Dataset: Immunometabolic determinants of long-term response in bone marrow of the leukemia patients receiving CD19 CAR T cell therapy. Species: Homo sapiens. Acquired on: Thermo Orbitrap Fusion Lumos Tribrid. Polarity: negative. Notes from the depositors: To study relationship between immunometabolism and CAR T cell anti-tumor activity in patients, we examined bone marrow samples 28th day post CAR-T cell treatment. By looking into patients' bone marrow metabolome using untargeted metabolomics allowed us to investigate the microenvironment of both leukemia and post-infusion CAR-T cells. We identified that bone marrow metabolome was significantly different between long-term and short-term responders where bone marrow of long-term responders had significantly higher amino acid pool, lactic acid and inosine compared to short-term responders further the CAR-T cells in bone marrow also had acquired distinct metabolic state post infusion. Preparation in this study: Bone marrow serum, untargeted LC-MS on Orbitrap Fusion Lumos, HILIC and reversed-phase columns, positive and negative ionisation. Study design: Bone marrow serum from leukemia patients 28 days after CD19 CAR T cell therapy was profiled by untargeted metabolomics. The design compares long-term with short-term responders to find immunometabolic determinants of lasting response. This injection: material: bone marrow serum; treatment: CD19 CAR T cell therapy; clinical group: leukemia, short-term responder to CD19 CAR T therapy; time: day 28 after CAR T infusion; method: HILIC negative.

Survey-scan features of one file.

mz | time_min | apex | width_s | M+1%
291.1563 | 7.96 | 1.4e5 | 3 | -
111.0088 | 7.96 | 9.7e4 | 3 | -
250.0753 | 7.96 | 8.6e4 | 4 | -
228.0853 | 7.96 | 8.1e4 | 4 | -
226.0390 | 7.96 | 7.3e4 | 4 | -
167.0132 | 7.96 | 6.2e4 | 7 | -
495.1554 | 7.96 | 6.2e4 | 4 | -
545.2312 | 7.96 | 5.9e4 | 3 | -
121.0444 | 7.97 | 7.7e5 | 5 | 5
181.0718 | 7.97 | 5.0e5 | 6 | 7
293.1759 | 7.97 | 4.7e5 | 54 | 18
135.0299 | 7.97 | 2.8e5 | 9 | -
145.0618 | 7.97 | 1.4e5 | 7 | -
268.1038 | 7.97 | 1.2e5 | 5 | -
285.9999 | 7.97 | 1.0e5 | 7 | -
249.1456 | 7.97 | 9.9e4 | 3 | -
196.0615 | 7.97 | 8.1e4 | 7 | -
77.0546 | 7.97 | 7.9e4 | 5 | -
94.9806 | 7.98 | 7.7e5 | 8 | -
317.0209 | 7.98 | 7.6e5 | 4 | 14
179.0381 | 7.98 | 5.7e5 | 6 | -
89.0436 | 7.98 | 5.2e5 | 4 | 13
208.0646 | 7.98 | 4.5e5 | 4 | -
256.9997 | 7.98 | 3.9e5 | 4 | 9
199.0700 | 7.98 | 3.4e5 | 4 | 8
75.0087 | 7.98 | 3.4e5 | 31 | -
117.0193 | 7.98 | 2.6e5 | 7 | -
105.0193 | 7.98 | 2.1e5 | 8 | -
76.9700 | 7.98 | 1.4e5 | 9 | -
245.9837 | 7.98 | 1.3e5 | 4 | -
236.1054 | 7.98 | 1.3e5 | 10 | 14
166.9838 | 7.98 | 1.2e5 | 7 | -
120.0165 | 7.98 | 1.1e5 | 7 | -
184.0283 | 7.98 | 1.1e5 | 3 | -
226.0753 | 7.98 | 8.4e4 | 4 | -
117.0013 | 7.98 | 8.3e4 | 7 | -
147.0662 | 7.98 | 7.7e4 | 8 | -
89.0373 | 7.98 | 6.5e4 | 4 | -
196.9943 | 7.98 | 9.8e5 | 12 | -
96.9762 | 7.98 | 3.1e5 | 22 | -
334.0498 | 7.98 | 2.9e5 | 5 | 10
252.0466 | 7.98 | 2.2e5 | 5 | -
262.0055 | 7.98 | 2.2e5 | 4 | -
416.0532 | 7.98 | 1.9e5 | 5 | 15
156.9975 | 7.98 | 1.1e5 | 9 | -
363.0765 | 7.98 | 7.0e4 | 4 | -
167.0210 | 7.99 | 6.0e5 | 3 | 6
154.9474 | 7.99 | 5.5e5 | 14 | -
232.9790 | 7.99 | 2.1e5 | 15 | -
173.9575 | 7.99 | 2.0e5 | 14 | 17
197.9939 | 7.99 | 8.8e4 | 14 | -
221.0307 | 8.00 | 3.8e5 | 8 | -
283.1031 | 8.00 | 3.5e5 | 4 | -
174.9542 | 8.00 | 2.0e5 | 14 | -
405.0983 | 8.00 | 1.2e5 | 3 | -
291.1675 | 8.00 | 1.1e5 | 3 | -
198.9907 | 8.00 | 1.0e5 | 12 | -
323.0950 | 8.00 | 1.0e5 | 3 | -
178.9838 | 8.00 | 9.1e4 | 13 | -
309.1710 | 8.00 | 6.1e4 | 85 | -
487.1016 | 8.00 | 6.1e4 | 3 | -
241.0919 | 8.01 | 6.0e5 | 4 | 7
365.1168 | 8.02 | 3.8e5 | 3 | 11
112.0516 | 8.02 | 1.3e5 | 5 | -
226.0446 | 8.02 | 7.0e4 | 4 | -
265.1031 | 8.02 | 7.0e4 | 3 | -
529.1232 | 8.02 | 6.6e4 | 4 | -
436.1653 | 8.03 | 4.9e5 | 3 | 14
186.0884 | 8.03 | 3.9e5 | 4 | 8
294.0683 | 8.03 | 3.7e5 | 5 | 8
188.0208 | 8.03 | 2.3e5 | 4 | -
447.1201 | 8.03 | 1.9e5 | 4 | 15
215.0397 | 8.03 | 1.7e5 | 4 | -
339.1401 | 8.03 | 1.3e5 | 3 | -
341.0723 | 8.03 | 9.3e4 | 3 | -
518.1684 | 8.03 | 9.1e4 | 3 | -
190.0179 | 8.03 | 7.1e4 | 4 | -
242.0760 | 8.03 | 6.5e4 | 4 | -
173.0091 | 8.04 | 4.3e5 | 3 | 6
376.0716 | 8.04 | 3.2e5 | 5 | -
458.0751 | 8.04 | 1.1e5 | 5 | -
111.0088 | 8.04 | 7.1e4 | 3 | -
215.0327 | 8.06 | 1.9e5 | 11 | -
144.0302 | 8.07 | 7.6e4 | 9 | -
73.0296 | 8.08 | 5.9e5 | 2 | -
194.9887 | 8.08 | 2.6e5 | 10 | -
146.9659 | 8.09 | 2.8e5 | 6 | -
305.0232 | 8.10 | 6.9e5 | 6 | 10
116.9724 | 8.10 | 1.6e5 | 5 | -
277.0695 | 8.10 | 8.4e4 | 4 | -
252.9785 | 8.10 | 7.2e4 | 7 | -
334.9386 | 8.10 | 6.7e4 | 7 | -
387.0264 | 8.11 | 4.2e5 | 5 | 11
254.9611 | 8.11 | 2.9e5 | 6 | -
358.9463 | 8.11 | 2.1e5 | 5 | 13
314.9282 | 8.11 | 1.6e5 | 6 | 16
276.9429 | 8.11 | 1.6e5 | 6 | -
469.0297 | 8.11 | 1.3e5 | 5 | -
236.9528 | 8.11 | 1.2e5 | 6 | -
440.9495 | 8.11 | 1.1e5 | 5 | 18
